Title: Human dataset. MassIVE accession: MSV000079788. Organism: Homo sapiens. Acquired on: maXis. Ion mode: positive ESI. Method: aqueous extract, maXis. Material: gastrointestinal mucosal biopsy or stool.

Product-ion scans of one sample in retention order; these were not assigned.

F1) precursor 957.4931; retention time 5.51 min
120.0801,290
129.1021,727
130.0638,276
136.0744,1000
159.0874,389
197.1278,414
201.0939,284
211.1053,307
214.1165,274
216.0991,350
241.0866,251
243.1427,271
258.1879,253
312.1546,268
316.1501,251
355.1549,263
363.1718,286
441.2122,375

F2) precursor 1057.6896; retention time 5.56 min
110.0714,245
129.0654,192
129.1020,634
136.0734,177
143.1173,655
147.0744,249
173.0916,190
173.1285,222
209.1451,195
234.1242,182
262.1157,220
358.1683,264
414.2304,224
513.3011,272
593.3128,1000
593.8178,562
594.3196,276
691.3800,207

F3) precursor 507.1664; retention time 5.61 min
105.0683,86
129.1000,90
133.0643,1000
134.0646,191
189.0209,465
207.0318,493
208.0350,113
225.0412,952
243.0529,701
244.0522,180
244.0848,91
282.0670,232
311.0742,87
314.0544,117
339.0891,145
357.1002,180
375.1104,582
376.1086,112

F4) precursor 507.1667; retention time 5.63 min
129.1013,170
133.0642,1000
189.0233,391
190.0266,157
207.0312,697
208.0409,144
225.0424,623
226.0450,128
243.0540,903
282.0694,122
304.8096,125
339.0826,135
357.1016,264
357.1755,179
372.0507,140
375.1121,326
379.0907,197
393.7091,116

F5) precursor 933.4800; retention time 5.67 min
120.0823,472
129.1026,1000
136.0772,520
159.0917,601
167.0791,342
171.1088,382
173.1274,515
181.0945,437
197.1268,385
201.1228,377
226.1174,377
227.0996,407
243.1337,482
358.1716,608
369.1694,420
402.2317,590
411.1960,420
593.3156,387

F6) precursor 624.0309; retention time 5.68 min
477.9883,54
540.0048,119
558.0142,45
622.0292,1000

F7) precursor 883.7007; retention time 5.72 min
102.0566,300
110.0697,317
129.1022,1000
130.0653,366
132.0792,307
136.0750,400
155.0819,309
159.0906,526
173.1286,463
187.1432,385
199.1057,457
213.0858,326
230.1131,309
261.1205,296
302.1490,378
358.1672,505
401.2093,520
757.3516,334

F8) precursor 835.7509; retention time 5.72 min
120.0807,367
129.1018,1000
131.0828,325
136.0749,548
141.0643,231
159.0882,259
169.1376,288
187.1135,236
187.1467,255
200.1372,278
201.1221,291
217.0810,250
226.1180,331
227.1734,241
240.1339,301
242.1416,260
385.1747,239
527.2980,234

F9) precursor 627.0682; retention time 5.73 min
104.0532,120
120.0800,132
129.1011,470
131.0786,162
136.0749,379
137.0805,124
159.0767,294
171.0749,124
175.0729,133
199.0724,195
208.1085,140
258.1105,147
359.1607,120
393.9764,128
543.0127,148
623.0267,162
624.0303,1000
625.0357,416

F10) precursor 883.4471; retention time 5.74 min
120.0790,674
129.1024,1000
136.0748,558
143.1191,408
159.0922,650
169.0969,471
173.1275,577
185.0900,345
186.1185,341
201.0896,333
213.0846,290
226.1541,336
228.1352,348
231.1172,290
284.1263,623
327.1627,401
356.1419,333
715.9205,297

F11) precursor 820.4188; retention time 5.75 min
120.0803,768
127.0858,335
129.1021,1000
136.0759,660
159.0920,536
169.1351,404
199.1063,401
199.1762,385
221.1068,359
226.1524,478
242.1472,383
302.1313,359
315.1621,404
318.1635,522
412.1876,335
437.2513,333
622.3005,338
685.3896,340

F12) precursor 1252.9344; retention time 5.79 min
110.0728,244
129.1004,244
139.0592,239
183.1457,246
185.0907,235
201.1200,209
213.0898,275
254.1502,371
284.1219,1000
344.1288,237
358.1492,230
415.1662,369
473.1669,265
544.2056,986
545.2092,263
546.2054,228
675.2473,310
676.2415,239

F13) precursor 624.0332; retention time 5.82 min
477.9875,55
540.0051,110
622.0295,1000

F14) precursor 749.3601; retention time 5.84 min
120.0808,740
129.1017,1000
136.0755,575
159.0761,132
183.1478,109
198.1241,119
199.1073,188
209.0923,124
217.0789,106
226.1191,262
226.1546,150
229.1161,114
240.1336,247
244.1303,103
277.1168,111
315.1652,232
600.2944,116
643.3578,117

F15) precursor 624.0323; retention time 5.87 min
477.9891,43
540.0057,121
558.0154,42
622.0298,1000

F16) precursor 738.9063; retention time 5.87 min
91.0576,157
101.0709,233
104.0548,182
120.0785,409
129.1022,1000
136.0751,203
147.0731,154
169.1285,148
186.1215,159
211.1399,151
285.1516,151
298.1557,193
300.1560,216
317.2140,327
325.1838,218
327.1587,164
632.2692,156
685.3642,157

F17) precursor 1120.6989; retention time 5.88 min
120.0812,354
129.1012,758
198.1225,200
211.1430,196
226.1173,542
226.1527,317
239.1498,182
244.1307,184
277.1158,202
298.1369,187
315.1646,586
486.2552,160
601.2805,286
643.3563,1000
643.8588,388
644.3640,343
717.7117,251
1076.5621,169

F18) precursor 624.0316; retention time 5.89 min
477.9885,48
540.0051,145
558.0159,44
622.0293,1000

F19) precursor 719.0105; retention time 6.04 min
102.0757,174
110.0716,307
120.0809,1000
129.1021,564
136.0745,591
155.0798,214
155.1208,202
166.0851,559
200.1381,210
209.0996,223
241.0872,198
253.1155,380
267.1352,184
365.1952,215
422.1874,174
436.2314,188
522.2476,225
541.2547,178

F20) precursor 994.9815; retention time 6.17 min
110.0729,336
120.0805,775
129.1022,1000
136.0734,683
138.0544,428
168.0637,438
171.0733,292
171.1134,319
181.0941,312
204.0870,600
213.0890,347
226.1162,359
228.0972,431
244.1270,306
294.1830,333
375.1490,461
593.3121,377
639.3499,442

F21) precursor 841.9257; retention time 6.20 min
120.0802,728
129.1019,880
136.0737,1000
141.0996,268
175.0889,260
183.1476,455
186.0850,553
195.1120,333
204.0870,368
215.1368,354
229.1153,354
231.0957,281
240.1372,270
255.1101,331
259.0895,297
330.1270,329
401.1688,266
569.2518,268

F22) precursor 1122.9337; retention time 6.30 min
120.0812,1000
129.1022,174
153.1015,271
191.1171,216
201.1051,398
213.0859,175
217.0810,280
229.0997,553
272.1048,242
341.1444,381
376.1687,580
377.1708,242
454.2261,235
489.2512,364
764.4077,191
898.4605,225
898.9594,188
972.5006,215

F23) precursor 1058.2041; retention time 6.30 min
120.0802,728
199.1080,394
201.1207,615
229.0795,533
243.1340,413
314.1680,604
316.1529,517
342.1654,488
371.1892,512
411.1865,763
429.1976,880
430.1949,434
508.2526,375
524.2689,1000
542.2780,798
728.3458,411
1015.5240,587
1016.0261,394

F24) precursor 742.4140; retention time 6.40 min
103.0513,182
110.0761,218
124.0800,300
129.1013,1000
133.0847,259
136.0748,351
155.1003,237
159.0914,271
171.0941,180
187.1058,271
216.1429,251
227.1687,196
233.1303,367
235.1096,229
245.1264,269
283.1456,237
287.1421,214
481.2450,180

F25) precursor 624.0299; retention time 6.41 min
477.9866,52
540.0031,130
558.0138,42
622.0270,1000

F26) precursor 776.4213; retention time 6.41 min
110.0712,299
120.0795,478
129.1004,1000
130.1032,319
133.0854,314
136.0754,246
159.0897,309
169.0967,286
181.0968,236
185.1276,403
187.1425,252
197.1259,279
201.1231,532
214.1529,247
226.1201,348
233.1618,271
283.1346,244
494.1795,234

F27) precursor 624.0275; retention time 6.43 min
477.9829,68
539.9996,132
558.0109,49
622.0239,1000

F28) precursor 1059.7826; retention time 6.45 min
103.0491,276
120.0796,772
129.1004,1000
136.0752,372
159.0848,271
173.1228,283
187.1062,333
207.1051,278
213.1559,470
214.1479,266
226.0829,321
228.1658,585
231.1651,499
233.1593,360
244.0907,360
332.1415,288
356.2224,343
578.1523,285

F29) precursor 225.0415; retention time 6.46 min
133.0125,55
135.0283,35
149.0222,39
151.0211,49
162.9676,36
178.9647,62
190.9998,582
192.0003,218
192.9974,109
196.9735,70
206.9886,35
207.0304,378
208.0314,173
208.0653,39
209.0098,562
210.0115,179
211.0074,144
225.0412,1000

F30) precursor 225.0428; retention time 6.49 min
115.0019,68
133.0123,86
149.0434,56
151.0211,84
163.9729,57
178.9656,63
180.9794,64
191.0009,623
192.0016,231
192.9984,86
194.9950,110
196.9760,89
207.0308,747
208.0308,358
209.0113,1000
210.0107,277
211.0075,331
225.0426,922

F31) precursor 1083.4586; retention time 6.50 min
110.0719,263
120.0804,453
129.1021,1000
130.0638,293
136.0740,278
159.0928,312
187.0760,194
187.1083,211
199.1133,235
226.1188,446
233.1675,254
261.1568,263
310.1338,211
317.1477,191
357.2196,192
471.2328,241
504.2808,207
660.3216,248

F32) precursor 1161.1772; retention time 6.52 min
120.0804,888
129.1017,1000
136.0744,307
159.0930,289
187.1066,311
201.1195,312
215.1033,400
215.1379,400
228.1702,556
233.1631,317
242.1474,260
244.0928,377
261.1599,549
326.1292,301
356.2258,473
398.2394,301
457.2287,262
469.3075,242

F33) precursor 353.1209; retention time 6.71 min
102.9960,60
112.0012,71
121.0068,68
130.0122,103
139.0173,60
149.0257,175
167.9997,235
177.0050,269
186.0102,490
195.0164,1000
204.0218,394
209.0312,76
214.0423,49
223.0475,140
225.0465,51
233.0154,43
251.0261,53
269.0381,47

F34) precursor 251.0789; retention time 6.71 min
102.9963,43
121.0062,53
121.0305,114
130.0125,121
148.9709,99
149.0260,1000
150.0291,118
158.0029,56
166.0012,56
166.9820,91
184.9913,56
193.9988,139
194.9758,52
195.0139,90
203.0018,136
206.9723,46
220.9560,77
238.9668,69

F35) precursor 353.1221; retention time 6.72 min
93.9910,46
102.9966,72
112.0016,67
121.0070,73
130.0129,117
139.0181,48
149.0264,173
168.0002,206
177.0055,300
186.0112,438
195.0170,1000
204.0222,383
207.0365,49
209.0326,59
214.0428,58
223.0487,130
251.0276,45
269.0390,49

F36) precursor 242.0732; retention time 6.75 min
92.0304,89
93.9909,147
102.9960,100
105.0753,92
112.0031,274
121.0042,156
121.0288,111
128.0623,93
130.0117,372
139.0185,170
140.0194,93
149.0249,1000
150.0251,98
177.0014,124
195.0153,239
204.0194,111
207.0331,139
225.0499,103

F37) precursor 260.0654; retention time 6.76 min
102.9954,225
105.0353,135
112.0007,191
121.0056,255
130.0116,390
139.0164,233
149.0246,918
149.9858,119
150.0246,131
158.0159,113
167.9966,134
177.0047,268
186.0099,405
189.0229,125
195.0146,1000
204.0206,553
207.0367,121
225.0456,135

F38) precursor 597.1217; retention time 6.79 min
189.0231,48
207.0326,89
225.0401,68
233.0110,131
243.0517,45
251.0216,153
269.0323,177
281.0475,628
282.0489,114
287.0383,48
299.0582,1000
300.0601,155
301.0605,47
317.0688,195
318.0667,60
375.0309,48
393.0435,187
411.0491,51

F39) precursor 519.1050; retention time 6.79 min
149.0228,286
177.0497,178
189.0190,410
207.0312,667
225.0407,804
233.0097,374
243.0523,304
251.0206,689
269.0298,900
297.0164,615
299.0121,200
299.0523,132
315.0263,1000
316.0311,209
317.0251,251
333.0366,375
334.0343,124
335.0363,130

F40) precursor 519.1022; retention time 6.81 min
149.0204,222
189.0186,264
207.0315,569
208.0343,132
225.0397,545
233.0085,521
234.0151,142
243.0528,356
251.0190,655
252.0250,155
269.0312,1000
270.0366,196
297.0163,406
315.0257,815
316.0274,172
317.0255,246
333.0380,538
335.0312,131

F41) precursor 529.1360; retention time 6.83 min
149.0225,170
177.0527,109
189.0213,120
207.0322,254
225.0421,500
233.0124,329
243.0562,214
251.0216,300
253.0295,73
269.0323,654
307.0484,545
307.0906,83
308.0484,125
309.0429,94
325.0595,1000
326.0624,96
327.0615,89
377.0275,75

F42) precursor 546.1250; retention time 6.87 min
149.0224,720
177.0531,238
178.0546,170
189.0190,162
233.0091,542
235.0247,281
251.0220,291
252.0220,155
269.0303,695
270.0338,191
279.0253,309
280.0305,253
323.0164,300
324.0318,397
325.0333,164
342.0470,1000
343.0529,209
360.0581,175

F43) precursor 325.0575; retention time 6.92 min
130.0062,248
139.0138,268
149.0236,516
150.0281,127
167.9947,129
178.9731,127
186.0058,321
189.0211,135
195.0115,1000
204.0163,557
204.9719,126
204.9907,135
223.0435,178
224.0447,135
225.0098,142
225.0409,217
226.0425,136
251.0228,127

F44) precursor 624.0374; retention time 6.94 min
477.9926,54
540.0105,147
558.0203,45
622.0351,1000

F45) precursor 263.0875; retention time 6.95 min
102.9949,159
111.9992,282
121.0049,124
130.0103,647
139.0144,265
149.0245,302
158.0152,128
160.9898,121
163.0081,107
167.9972,195
177.0038,273
181.0167,121
186.0096,336
189.0207,151
195.0140,1000
204.0188,384
207.0341,195
225.0427,196

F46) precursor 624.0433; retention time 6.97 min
477.9958,56
540.0141,139
558.0231,50
622.0393,1000

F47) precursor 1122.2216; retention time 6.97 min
114.0573,135
120.0828,371
133.0629,163
136.0780,158
199.1095,129
216.1015,130
226.0852,132
227.1048,140
229.0854,278
235.1099,138
244.0961,1000
245.0982,143
246.1116,292
319.2012,145
357.1449,581
357.1783,182
470.2308,241
571.2777,175

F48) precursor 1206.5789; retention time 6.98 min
120.0825,569
129.1028,522
133.0622,365
183.1540,175
201.0898,184
201.1257,229
225.1261,177
227.1057,236
229.0845,369
235.1102,180
240.0992,179
242.1541,309
244.0959,1000
246.1099,483
357.1467,560
358.1459,299
375.1352,192
488.2130,177

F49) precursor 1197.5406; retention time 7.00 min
120.0821,270
129.1027,184
133.0610,145
136.0770,131
199.1106,146
216.0999,128
227.1048,147
228.1353,147
229.0845,276
244.0946,1000
246.1101,308
357.1429,604
357.1772,234
374.1714,178
450.2415,156
470.2267,315
488.2120,149
571.2789,165

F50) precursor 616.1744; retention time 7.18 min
129.1041,85
149.0238,184
181.0367,75
188.0762,95
196.0842,78
300.0615,86
325.0581,80
348.1943,72
475.9849,84
498.1457,76
520.0567,72
540.0012,92
555.1718,103
557.1608,427
558.1678,115
559.1538,95
614.1812,150
616.1740,1000

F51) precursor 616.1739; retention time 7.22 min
149.0218,64
281.0531,38
299.0561,56
315.0240,36
365.1095,35
498.1402,58
499.1682,73
543.1401,47
555.1696,73
556.1562,48
556.7982,37
557.1609,431
558.1638,114
559.1641,38
571.5332,43
602.2486,44
614.1808,130
616.1744,1000

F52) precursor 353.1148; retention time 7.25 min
112.0009,147
121.0074,91
130.0079,214
139.0138,178
149.0218,431
167.9967,119
169.9935,77
177.0036,193
177.0528,102
186.0063,284
195.0130,1000
204.0165,649
207.0302,122
209.0289,201
225.0428,115
256.9279,109
269.0292,224
321.8948,87

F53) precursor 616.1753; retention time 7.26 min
149.0242,18
229.1233,16
297.0146,21
498.1480,35
543.1402,17
555.1631,36
556.1703,29
557.1607,387
558.1638,166
559.1686,41
614.1796,90
616.1758,1000

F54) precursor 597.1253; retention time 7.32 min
149.0234,97
200.1479,80
233.0128,78
243.0532,111
269.0326,142
270.0281,119
273.0251,82
281.0477,656
282.0539,159
287.0428,82
299.0598,1000
300.0635,173
307.0872,81
317.0709,391
373.2302,81
375.0379,122
393.0407,156
517.2834,93

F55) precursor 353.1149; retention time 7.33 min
111.9992,162
121.0005,211
121.0158,133
132.1024,192
149.0225,856
167.0031,176
167.9997,175
177.0018,296
186.0085,469
195.0127,1000
196.0143,198
204.0157,482
214.0376,117
223.0416,354
225.0427,128
233.0170,164
251.0283,120
317.2932,140

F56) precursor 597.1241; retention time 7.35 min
129.1025,70
137.1414,57
149.0203,65
207.0327,70
231.1043,56
233.0150,83
245.0803,76
251.0220,90
267.8667,63
269.0318,182
281.0500,324
299.0582,1000
300.0617,94
315.0329,61
317.0698,141
378.0717,61
393.0431,157
431.4834,76

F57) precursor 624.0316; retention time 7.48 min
477.9883,47
540.0051,129
558.0153,44
622.0290,1000

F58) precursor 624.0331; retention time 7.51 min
477.9875,43
540.0050,112
558.0140,48
622.0288,1000

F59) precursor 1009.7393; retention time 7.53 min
120.0806,1000
129.1019,442
136.0752,736
157.1319,296
183.1488,697
204.1329,451
211.1430,262
217.0656,256
242.1503,326
244.0923,575
284.1966,308
314.1158,338
315.1264,465
326.1701,456
454.2274,280
631.3398,270
794.4052,357
907.4886,341

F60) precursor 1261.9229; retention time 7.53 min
120.0798,366
129.1033,393
136.0762,250
183.1478,362
204.1334,450
244.0916,379
314.1162,548
326.1696,1000
454.2283,445
525.2665,425
631.3409,460
794.4053,480
795.4081,354
907.4840,444
908.4879,280
1020.5649,275
1021.5784,277
1091.6082,292

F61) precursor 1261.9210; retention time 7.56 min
120.0803,461
129.1017,450
136.0749,418
183.1501,332
204.1333,653
286.1193,375
314.1161,344
315.1276,413
317.2172,304
326.1709,1000
454.2269,707
557.2403,479
631.3412,310
741.3187,538
794.3992,534
795.4074,316
907.4880,366
1020.5653,559

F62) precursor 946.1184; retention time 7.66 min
104.0538,195
120.0816,1000
129.1018,557
171.1128,171
197.1281,250
199.0710,186
199.1800,174
213.0825,184
215.1387,284
235.1065,290
242.1497,171
247.1425,180
362.1369,288
364.1516,208
479.1809,183
791.8993,170
919.4816,168
920.4815,180

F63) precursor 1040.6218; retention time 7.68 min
120.0800,1000
129.1021,199
171.1116,186
200.1050,222
205.0999,268
215.0896,177
215.1369,204
225.1273,192
231.0971,247
233.0951,224
247.1410,201
261.1592,189
318.1824,199
344.1261,294
362.1340,350
364.1519,232
475.2211,202
969.5181,205

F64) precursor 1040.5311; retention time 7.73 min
120.0824,1000
129.1030,432
160.0790,454
173.0904,389
213.0858,345
215.0848,371
215.1393,517
231.0978,385
233.0921,537
235.1046,448
317.2181,327
344.1297,542
362.1380,667
364.1500,657
373.1817,341
475.2200,604
776.3443,367
883.9595,373

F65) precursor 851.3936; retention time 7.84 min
110.0714,56
120.0818,131
129.1015,59
136.0759,75
143.1167,58
159.0901,59
169.0959,64
171.1142,58
199.1086,54
204.0869,49
223.1041,53
261.1362,87
437.1920,1000
438.1940,391
439.1929,91
472.2696,53
652.3673,56
740.3462,50

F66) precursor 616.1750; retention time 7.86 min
156.0903,118
225.8643,114
294.1806,86
327.1227,93
328.9443,88
375.2516,94
416.4590,117
422.9746,85
444.0765,98
506.1797,82
539.1680,90
540.0067,94
557.1612,475
558.1611,274
559.1656,90
588.3008,86
614.1954,192
616.1743,1000

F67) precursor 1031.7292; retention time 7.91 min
120.0804,921
129.1013,513
145.0967,323
189.0703,314
215.1379,257
235.1059,436
247.1443,552
255.0975,1000
273.1071,860
302.1452,284
358.1965,446
364.1454,399
386.1915,868
515.2330,619
598.2695,302
669.3060,361
670.3152,313
919.4867,417

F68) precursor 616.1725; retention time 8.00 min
143.1130,149
155.0813,146
168.9585,151
177.0498,156
215.9618,149
245.0736,146
305.1434,149
320.0822,149
325.0552,188
385.1310,151
417.9045,163
467.0272,173
540.0033,234
543.1402,156
557.1617,954
558.1663,254
613.3384,190
616.1739,1000

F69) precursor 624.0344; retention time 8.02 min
477.9886,42
540.0050,111
622.0291,1000

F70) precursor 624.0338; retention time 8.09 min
477.9880,54
540.0049,130
558.0137,47
622.0287,1000

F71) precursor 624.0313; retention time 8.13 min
477.9875,61
540.0045,131
558.0140,40
622.0286,1000

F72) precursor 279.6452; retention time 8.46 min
104.1068,604
112.9907,518
113.9930,142
118.9203,442
124.9993,440
135.9227,154
136.9296,814
154.9399,204
162.9455,606
163.0148,154
166.0618,290
180.9570,245
184.0736,1000
185.0785,141
192.9534,190
198.9625,210
224.0998,201
228.9799,182

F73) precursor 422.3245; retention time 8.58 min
109.1031,277
121.0985,363
123.1131,324
133.1014,233
135.0142,319
135.1169,216
144.1008,405
149.1365,224
186.0049,186
200.9771,219
240.0995,233
243.0475,186
265.1023,219
271.9915,183
280.9414,188
371.2914,230
389.3171,227
422.3235,1000

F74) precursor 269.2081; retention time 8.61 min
103.9905,52
118.9209,213
136.9302,1000
137.0228,52
138.9646,55
140.9213,99
154.9414,551
158.9302,76
165.9541,53
172.9538,72
184.0704,51
192.9557,225
196.9488,126
209.1546,58
210.9661,159
214.9684,60
228.9782,105
230.1746,63
